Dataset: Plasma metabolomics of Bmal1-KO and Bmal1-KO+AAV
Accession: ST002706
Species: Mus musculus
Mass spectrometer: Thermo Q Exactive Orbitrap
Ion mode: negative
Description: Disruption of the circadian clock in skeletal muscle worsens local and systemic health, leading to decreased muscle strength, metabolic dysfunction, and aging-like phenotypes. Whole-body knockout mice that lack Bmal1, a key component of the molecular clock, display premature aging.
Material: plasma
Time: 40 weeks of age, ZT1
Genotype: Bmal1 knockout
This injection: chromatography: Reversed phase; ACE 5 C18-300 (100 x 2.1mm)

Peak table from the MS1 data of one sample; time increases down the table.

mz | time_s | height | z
223.075 | 97 | 2.8e5 | 1
269.087 | 99 | 1.4e5 | -
174.002 | 100 | 1.5e5 | -
147.030 | 100 | 4.2e5 | 1
135.012 | 101 | 9.5e4 | -
133.050 | 101 | 6.6e5 | 1
166.014 | 102 | 1.1e5 | 1
224.971 | 103 | 9.5e4 | -
144.078 | 103 | 2.7e5 | 1
251.064 | 103 | 8.3e4 | 1
119.035 | 104 | 2.2e5 | 1
156.030 | 104 | 1.2e5 | -
164.927 | 104 | 8.6e4 | -
278.054 | 105 | 6.8e5 | 1
332.109 | 105 | 2.8e5 | 1
180.973 | 105 | 2.0e5 | -
309.031 | 105 | 9.5e4 | 1
241.044 | 105 | 6.6e5 | -
309.119 | 105 | 4.1e5 | 1
255.064 | 105 | 4.0e5 | 1
231.015 | 105 | 1.6e5 | 1
285.070 | 105 | 1.4e5 | 1
202.072 | 105 | 1.2e5 | 1
112.040 | 105 | 9.6e4 | -
238.048 | 105 | 9.4e4 | 1
197.006 | 106 | 1.4e5 | 1
310.096 | 107 | 2.2e5 | 1
414.043 | 107 | 1.1e5 | 1
113.024 | 109 | 5.7e5 | 1
131.035 | 109 | 4.6e5 | 1
199.022 | 109 | 1.9e5 | 1
243.048 | 109 | 1.5e5 | 1
116.035 | 110 | 2.9e5 | -
242.943 | 111 | 9.5e4 | 1
171.041 | 112 | 1.9e5 | 1
150.983 | 112 | 9.8e4 | -
190.928 | 112 | 2.6e5 | -
290.088 | 113 | 2.2e5 | -
272.075 | 114 | 7.8e4 | -
158.978 | 114 | 2.8e5 | -
228.049 | 114 | 1.9e5 | 1
248.960 | 114 | 1.0e5 | -
350.109 | 114 | 1.0e5 | 1
171.027 | 114 | 1.0e5 | -
178.977 | 114 | 3.2e5 | -
240.049 | 116 | 3.0e5 | 1
264.010 | 116 | 1.9e5 | 1
213.012 | 116 | 1.5e5 | -
185.994 | 117 | 4.0e5 | 1
165.005 | 117 | 4.5e5 | -
160.842 | 117 | 2.6e5 | -
162.839 | 117 | 2.5e5 | -
257.993 | 117 | 1.8e5 | 1
253.907 | 117 | 1.2e5 | -
347.046 | 117 | 9.1e4 | -
255.905 | 117 | 8.7e4 | -
147.030 | 117 | 5.1e5 | 1
227.960 | 117 | 9.0e4 | -
257.077 | 117 | 4.3e5 | 1
129.033 | 117 | 1.2e5 | -
288.876 | 117 | 9.6e4 | -
290.873 | 117 | 9.4e4 | -
253.093 | 118 | 3.4e5 | 1
469.070 | 118 | 9.9e4 | -
386.033 | 118 | 1.3e5 | -
481.094 | 118 | 7.9e4 | 1
296.063 | 118 | 4.8e5 | -
508.055 | 118 | 1.6e5 | 1
286.969 | 118 | 1.2e5 | -
380.016 | 118 | 8.9e4 | -
459.111 | 118 | 1.4e5 | -
89.991 | 119 | 8.4e4 | -
166.013 | 119 | 4.7e5 | -
81.008 | 119 | 7.7e4 | -
257.016 | 119 | 5.3e5 | 1
278.998 | 119 | 2.2e5 | -
419.000 | 119 | 1.6e5 | -
547.040 | 119 | 3.9e5 | 1
229.021 | 119 | 1.1e5 | -
124.015 | 119 | 4.3e5 | -
167.246 | 119 | 2.9e5 | -
373.005 | 119 | 2.5e5 | -
166.793 | 119 | 1.5e5 | -
541.023 | 119 | 1.2e5 | -
264.988 | 120 | 3.6e5 | 1
525.058 | 120 | 2.8e5 | 1
693.088 | 120 | 1.0e5 | 1
173.081 | 120 | 4.3e5 | 1
183.015 | 120 | 2.7e5 | -
166.799 | 120 | 2.0e5 | -
189.003 | 120 | 7.8e4 | -
312.952 | 120 | 1.4e5 | -
434.974 | 120 | 1.0e5 | -
503.077 | 120 | 8.5e4 | -
116.035 | 120 | 1.4e5 | -
379.012 | 120 | 1.4e5 | -
425.018 | 120 | 1.3e5 | -
281.001 | 120 | 1.1e5 | -
301.000 | 120 | 7.9e4 | -
296.978 | 121 | 2.8e5 | -
279.034 | 121 | 9.7e4 | -
288.120 | 121 | 8.7e4 | -
302.996 | 121 | 1.4e5 | -
256.990 | 121 | 1.4e5 | -
224.979 | 122 | 2.9e5 | -
226.976 | 122 | 8.9e4 | -
381.030 | 122 | 1.8e5 | 1
166.051 | 123 | 5.8e5 | -
201.051 | 123 | 1.2e5 | -
160.842 | 123 | 2.0e5 | -
162.839 | 123 | 2.0e5 | -
320.061 | 123 | 1.0e5 | -
203.997 | 123 | 3.5e5 | 1
111.008 | 124 | 1.7e5 | 1
213.001 | 124 | 1.2e5 | -
259.007 | 124 | 9.6e4 | -
280.988 | 124 | 7.9e4 | -
88.040 | 124 | 3.9e5 | -
188.009 | 124 | 1.6e5 | 1
215.028 | 124 | 9.5e4 | -
283.091 | 124 | 9.7e4 | 1
266.025 | 124 | 8.4e4 | 1
145.062 | 125 | 3.7e5 | 1
188.104 | 125 | 1.8e5 | 1
242.064 | 125 | 1.3e5 | -
102.056 | 125 | 1.1e5 | 1
304.047 | 125 | 9.8e4 | 1
218.994 | 126 | 3.3e5 | 1
78.985 | 126 | 1.2e5 | -
263.020 | 126 | 8.6e4 | -
158.978 | 126 | 2.7e5 | 1
205.023 | 126 | 2.1e5 | 1
225.034 | 126 | 1.1e5 | 1
93.045 | 126 | 8.5e4 | -
197.038 | 126 | 7.8e4 | -
284.107 | 127 | 1.2e5 | 1
198.936 | 127 | 1.1e5 | -
201.038 | 127 | 7.9e4 | -
242.943 | 127 | 8.6e4 | -
157.012 | 129 | 3.5e5 | -
169.048 | 129 | 1.7e5 | -
94.980 | 129 | 8.0e4 | -
153.067 | 130 | 3.5e5 | 1
221.054 | 130 | 1.2e5 | 1
101.024 | 130 | 7.3e5 | 1
137.058 | 130 | 2.8e5 | 1
186.992 | 130 | 1.3e5 | 1
193.009 | 130 | 1.1e5 | 1
125.022 | 130 | 7.1e5 | 1
114.993 | 130 | 8.1e4 | -
208.072 | 131 | 2.4e5 | 1
165.067 | 131 | 1.3e5 | 1
94.980 | 131 | 7.6e4 | -
102.957 | 132 | 3.3e5 | -
224.980 | 132 | 1.2e5 | -
104.954 | 132 | 1.2e5 | -
160.842 | 132 | 9.8e4 | -
243.062 | 132 | 9.3e4 | -
162.839 | 132 | 9.3e4 | -
215.033 | 132 | 9.1e4 | -
92.927 | 132 | 8.6e4 | -
341.999 | 132 | 8.2e4 | -
115.003 | 133 | 4.7e5 | 1
207.931 | 133 | 8.9e4 | -
182.991 | 133 | 8.8e4 | -
190.928 | 134 | 2.7e5 | 1
146.938 | 134 | 2.6e5 | -
120.012 | 134 | 4.7e5 | 1
258.041 | 134 | 1.2e5 | -
183.064 | 134 | 8.0e4 | -
215.053 | 134 | 2.6e5 | 1
188.017 | 134 | 9.9e4 | -
238.039 | 134 | 8.0e4 | -
129.019 | 135 | 2.4e5 | 1
173.082 | 135 | 9.9e4 | -
220.939 | 136 | 2.5e5 | -
244.067 | 136 | 1.8e5 | 1
463.243 | 136 | 1.0e5 | 1
360.098 | 136 | 9.4e4 | -
265.988 | 136 | 8.6e4 | -
351.151 | 136 | 8.6e4 | -
266.062 | 137 | 2.7e5 | -
144.066 | 137 | 1.4e5 | -
491.193 | 137 | 2.2e5 | -
248.960 | 137 | 1.2e5 | -
174.077 | 137 | 9.0e4 | -
329.156 | 137 | 8.2e4 | 1
402.109 | 137 | 7.7e4 | -
304.098 | 137 | 6.8e5 | 1
576.282 | 137 | 5.1e5 | 1
361.106 | 137 | 2.8e5 | 1
180.016 | 137 | 2.6e5 | -
445.187 | 137 | 2.0e5 | 1
215.073 | 137 | 6.8e5 | 1
283.163 | 137 | 3.3e5 | 1
276.103 | 137 | 3.1e5 | 1
318.086 | 137 | 1.4e5 | -
162.077 | 137 | 8.2e4 | -
258.092 | 137 | 4.2e5 | 1
257.061 | 137 | 2.7e5 | -
